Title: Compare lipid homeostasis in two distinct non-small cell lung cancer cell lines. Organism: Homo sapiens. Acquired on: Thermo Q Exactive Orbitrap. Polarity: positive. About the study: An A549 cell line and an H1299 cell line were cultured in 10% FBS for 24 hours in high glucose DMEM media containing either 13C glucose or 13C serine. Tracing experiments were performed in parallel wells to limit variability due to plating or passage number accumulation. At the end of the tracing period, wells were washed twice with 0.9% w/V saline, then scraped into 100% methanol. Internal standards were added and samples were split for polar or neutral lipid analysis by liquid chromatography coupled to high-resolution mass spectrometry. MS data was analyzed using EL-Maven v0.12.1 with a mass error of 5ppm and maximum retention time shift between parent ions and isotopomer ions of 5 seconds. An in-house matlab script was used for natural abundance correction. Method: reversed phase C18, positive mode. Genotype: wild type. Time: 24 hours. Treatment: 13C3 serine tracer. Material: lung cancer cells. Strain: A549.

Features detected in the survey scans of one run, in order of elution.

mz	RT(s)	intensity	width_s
964.712	472	3.9e5	5
439.317	472	3.5e5	6
1293.108	472	3.5e5	3
435.367	472	3.4e5	5
1291.129	472	2.8e5	3
686.539	472	2.6e5	6
892.560	473	1.5e6	4
283.047	473	7.2e5	12
427.389	473	6.9e5	6
914.542	473	5.6e5	4
399.325	473	4.7e5	6
303.216	473	3.5e5	13
636.422	473	2.5e5	8
331.247	473	2.0e5	13
278.245	473	2.3e6	5
580.360	473	8.4e5	7
491.373	473	5.1e5	3
582.367	473	4.6e5	7
311.294	473	3.0e5	7
532.339	473	2.9e5	6
602.342	473	2.8e5	4
381.314	473	2.1e5	8
270.278	474	6.7e5	5
631.330	475	4.7e5	6
506.360	475	4.6e5	3
644.319	475	2.7e5	6
688.283	475	2.2e5	4
622.339	475	2.2e5	6
628.355	476	1.5e6	7
604.311	476	1.2e6	6
666.301	476	7.8e5	6
562.326	476	7.4e5	5
344.984	476	2.8e5	54
400.378	476	2.6e5	10
642.514	476	2.4e5	5
354.269	476	2.3e5	6
920.687	477	4.5e5	6
568.334	477	3.9e5	6
469.361	477	3.0e5	5
704.485	477	2.6e5	12
391.341	478	3.7e5	5
447.380	478	2.5e5	7
740.551	478	2.3e5	5
408.368	478	2.1e5	6
376.318	479	2.0e6	9
354.336	479	1.2e6	9
336.326	479	9.7e5	6
319.299	479	3.4e5	5
508.339	479	2.1e5	5
413.384	480	2.2e5	9
457.329	480	2.4e5	5
380.276	480	2.2e5	5
745.457	481	8.7e5	7
484.330	481	9.6e5	6
504.306	481	9.3e5	6
311.255	481	3.5e5	9
876.662	482	5.7e5	5
526.288	482	3.7e5	6
506.312	482	3.0e5	6
415.320	482	2.7e5	6
598.488	482	2.6e5	5
433.331	482	3.8e5	5
680.449	482	2.7e5	6
696.525	482	2.4e5	5
455.313	482	4.7e5	6
664.455	484	2.7e5	14
226.988	484	2.2e5	56
393.297	485	4.2e5	5
832.636	486	7.3e5	6
313.273	486	2.3e6	6
331.284	486	9.8e5	6
572.369	486	4.1e5	7
518.369	486	3.2e5	6
550.387	486	1.3e6	6
369.240	486	3.1e5	6
652.500	487	2.6e5	6
436.355	488	3.2e5	6
399.326	488	3.0e5	6
554.462	488	2.6e5	5
439.318	488	7.1e5	5
697.645	489	7.8e5	6
747.473	489	2.7e5	7
282.279	490	1.4e6	5
788.610	490	1.0e6	6
304.261	490	6.2e5	5
386.325	490	2.1e5	6
776.663	491	4.8e5	6
579.435	491	2.2e5	6
739.596	492	1.0e6	6
355.284	492	2.6e5	8
777.666	492	2.4e5	5
608.473	492	2.2e5	6
682.465	492	2.0e5	5
233.117	493	2.9e5	12
286.310	493	3.0e5	9
678.471	494	9.7e5	12
538.387	494	3.5e5	6
247.133	494	3.1e5	12
510.436	494	2.6e5	5
744.583	495	1.2e6	5
227.022	496	3.5e5	71
399.325	499	3.2e5	5
732.479	499	2.4e5	12
681.495	499	2.3e5	6
405.228	500	9.9e5	6
717.499	500	7.6e5	6
364.343	500	7.1e5	5
323.225	500	6.2e5	5
369.235	500	5.9e5	6
629.479	500	5.5e5	4
207.032	500	4.9e5	5
487.231	500	4.9e5	7
341.236	500	4.8e5	6
711.481	500	4.3e5	6
346.333	500	4.0e5	5
345.216	500	3.9e5	6
439.318	500	3.6e5	5
385.319	500	3.0e5	4
451.238	500	2.9e5	7
941.749	500	2.8e5	4
465.441	500	2.7e5	6
677.473	500	2.7e5	4
505.434	500	2.6e5	5
733.495	500	2.4e5	5
369.351	500	1.6e6	5
700.557	500	1.5e6	6
509.243	500	3.1e5	7
387.201	500	2.8e5	7
511.282	501	9.8e5	5
379.281	501	8.0e5	5
493.248	501	7.1e5	8
530.358	501	4.1e5	6
631.232	501	2.4e5	5
466.410	501	2.1e5	6
569.237	501	2.0e5	7
508.376	502	8.6e5	7
343.209	502	3.4e5	81
659.481	502	3.1e5	6
407.361	502	4.1e5	7
407.313	502	3.1e5	8
385.378	503	1.5e6	7
321.227	503	4.9e5	102
529.178	504	5.1e5	4
534.133	504	3.1e5	4
538.387	505	9.0e5	5
560.368	505	3.5e5	5
497.467	505	2.2e5	5
637.468	506	4.1e5	4
437.410	506	2.2e5	5
510.392	506	9.3e5	6
532.373	506	2.8e5	5
656.531	506	1.5e6	6
415.320	507	3.8e5	5
455.313	508	2.8e5	6
615.455	509	4.1e5	6
433.331	509	3.5e5	5
466.329	510	2.3e6	5
226.253	510	7.1e5	10
488.311	510	6.5e5	5
510.293	510	2.7e5	6
365.222	510	2.0e5	5
371.101	511	4.9e5	6
355.070	511	3.9e5	6
468.346	511	3.6e5	6
612.504	512	1.4e6	6
628.194	512	1.3e6	5
593.441	513	5.1e5	7
441.334	513	5.2e5	5
381.276	514	3.4e5	5
256.227	514	2.6e5	6
265.252	514	2.3e6	6
247.242	514	6.7e5	6
383.330	514	2.9e5	8
441.219	515	3.2e5	5
265.143	516	1.2e6	13
571.428	516	6.3e5	6
419.236	516	5.3e5	5
270.242	517	1.9e6	4
207.032	517	5.3e5	12
368.315	517	5.0e5	5
490.311	517	4.1e5	5
770.554	517	2.6e5	6
450.296	517	2.6e5	6
444.379	517	2.5e5	5
209.153	517	2.2e5	5
506.306	517	2.1e5	5
406.292	517	2.9e6	5
266.172	517	2.7e6	5
424.282	517	2.4e6	7
568.478	517	1.5e6	6
211.169	517	1.2e6	5
221.175	517	1.1e6	5
226.180	517	9.5e5	5
227.212	517	5.4e5	5
793.627	517	4.7e5	5
334.307	517	4.3e5	6
236.162	517	4.1e5	5
244.190	517	4.0e5	5
222.183	517	3.3e5	6
771.645	517	2.9e5	5
431.383	517	2.8e5	7
220.167	517	2.4e5	5
430.290	517	2.4e5	5
654.332	519	1.2e6	5
637.305	519	9.3e5	6
659.287	519	6.5e5	6
1080.798	519	3.0e5	6
549.415	520	5.9e5	7
699.603	521	8.1e5	12
247.133	522	2.3e6	7
401.208	522	8.5e5	7
747.480	522	5.6e5	6
467.238	522	4.3e5	12
328.320	522	2.1e5	6
679.634	522	2.0e5	12
350.302	522	2.0e5	6
527.403	524	6.2e5	7
524.452	524	1.1e6	6
1036.772	524	3.7e5	7
252.268	527	2.7e5	9
439.318	528	8.5e5	7
339.287	528	7.2e5	6
505.389	528	6.5e5	6
992.747	528	5.2e5	6
399.326	528	4.5e5	11
337.271	528	2.4e5	5
381.315	528	2.7e5	9
256.227	529	3.4e5	5
948.719	532	8.9e5	6
480.425	532	6.9e5	6
395.388	532	5.2e5	6
770.554	532	2.4e5	5
463.399	532	2.3e5	6
445.374	533	2.8e6	6
424.282	533	1.8e6	6
221.175	533	1.6e6	5
793.627	533	1.4e6	4
552.402	533	1.2e6	5
211.169	533	1.1e6	5
236.162	533	1.0e6	6
771.645	533	8.8e5	4
334.308	533	8.1e5	7
270.242	533	7.8e5	7
264.157	533	6.1e5	5
294.167	533	6.0e5	5
483.376	533	5.5e5	7
490.311	533	5.3e5	6
227.164	533	4.2e5	5
245.174	533	3.8e5	5
574.384	533	3.2e5	6
227.212	533	3.0e5	6
431.384	533	3.0e5	6
368.315	533	2.8e5	5
249.170	533	2.4e5	5
417.369	533	2.1e5	6
474.863	533	2.0e5	6
226.180	533	9.3e5	5
220.167	533	5.5e5	6
222.183	533	4.5e5	5
209.153	533	2.1e5	4
506.306	533	2.0e5	8
306.276	534	1.3e6	6
625.588	534	3.8e5	6
647.569	534	2.3e5	6
657.234	535	9.1e5	6
927.459	535	2.8e5	6
904.692	536	1.5e6	6
740.698	537	2.0e6	7
461.362	537	4.9e5	5
209.011	537	4.3e5	22
663.639	537	4.3e5	7
426.306	537	3.0e5	84
739.703	537	2.9e5	7
369.383	538	2.8e6	21
774.707	538	1.3e6	6
431.262	538	7.3e5	82
207.032	538	7.0e5	22
645.627	538	4.6e5	3
746.678	538	4.3e5	5
754.738	538	3.7e5	7
745.656	538	2.6e5	6
384.325	538	2.2e5	5
739.573	539	1.7e6	6
759.671	539	1.5e6	7
355.299	539	2.7e5	6
805.604	539	2.6e5	6
436.399	539	2.4e5	6
413.302	539	2.2e5	6
419.372	539	4.3e5	7
567.248	539	2.6e5	5
367.110	540	3.3e5	238
226.988	540	3.0e5	123
578.417	540	2.0e5	9
377.268	541	2.3e6	9
399.250	541	2.2e6	8
860.666	541	1.9e6	7
459.274	541	1.3e6	6
441.263	541	1.2e6	7
476.300	541	1.1e6	6
421.328	541	5.8e5	6
497.230	541	4.3e5	6
439.350	541	2.1e5	8
401.340	542	5.7e5	6
708.481	543	2.7e5	7
679.634	544	9.8e5	6
385.346	544	6.2e5	10
397.271	545	1.1e6	7
367.335	545	9.0e5	10
267.268	545	8.1e5	6
721.584	545	6.7e5	6
403.279	545	4.8e5	5
265.252	545	4.8e5	8
285.278	545	4.7e5	6
376.341	545	4.6e5	6
463.300	545	3.6e5	7
344.984	545	3.0e5	154
339.325	546	2.3e6	7
283.263	546	1.0e6	8
758.651	546	2.8e5	5
332.292	546	2.8e6	5
816.640	546	2.4e6	7
293.283	546	2.6e5	6
772.692	546	2.4e5	4
681.594	546	2.0e5	6
383.315	547	2.7e5	38
726.513	550	2.1e5	6
772.614	551	2.7e6	6
704.531	551	3.2e5	6
365.320	552	4.3e5	7
384.334	552	2.1e5	10
383.330	555	7.8e5	10
702.213	556	8.9e5	6
578.138	557	4.5e5	5
734.496	557	4.2e5	10
644.167	557	2.6e5	5
536.407	559	3.5e5	6
357.273	559	2.8e5	6
520.433	559	2.1e5	6
841.507	559	1.4e6	6
863.489	559	6.9e5	6
621.470	559	4.8e5	6
1252.704	559	4.3e5	6
1230.722	559	3.1e5	6
823.657	559	3.1e5	4
480.441	559	2.8e5	6
885.472	559	2.7e5	6
581.477	560	3.5e5	6
730.546	560	2.8e5	5
744.560	560	2.2e5	6
357.300	561	2.0e5	5
379.282	562	7.4e5	6
538.423	562	5.8e5	6
213.185	562	4.9e5	5
374.326	562	3.3e5	5
560.405	563	2.2e5	5
358.308	564	2.0e6	5
336.326	564	1.9e6	5
494.360	564	1.6e6	6
360.324	564	7.5e5	6
319.299	564	5.3e5	5
516.342	564	4.2e5	6
538.324	564	2.1e5	6
365.320	565	3.5e5	9
256.227	568	2.7e5	5
441.333	569	2.8e6	6
383.330	569	1.2e6	6
436.339	569	3.3e5	7
418.367	569	2.0e5	6
355.335	569	2.0e5	5
709.681	569	9.5e5	6
751.632	570	8.1e5	7
480.440	570	4.1e5	5
788.699	570	3.8e5	6
520.433	570	3.5e5	5
429.239	571	1.3e6	5
803.543	571	1.2e6	3
254.284	571	8.1e5	9
495.269	571	7.7e5	5
261.148	571	3.1e5	5
399.325	571	2.9e5	7
324.325	573	3.3e5	6
783.573	574	9.2e5	4
445.277	574	4.5e5	65
207.032	575	7.0e5	21
423.295	575	3.2e5	98
241.179	575	2.2e6	5
763.605	575	1.5e6	4
409.270	575	1.5e6	5
699.603	575	1.2e6	9
388.342	575	6.5e5	5
475.300	575	5.8e5	5
416.373	575	3.2e5	5
311.258	577	1.9e5	9
427.354	579	7.8e5	5
387.362	579	3.8e5	6
552.483	581	2.6e6	6
365.245	581	2.3e5	4
750.547	581	2.8e5	5
401.341	581	2.4e5	14
571.224	581	2.0e5	5
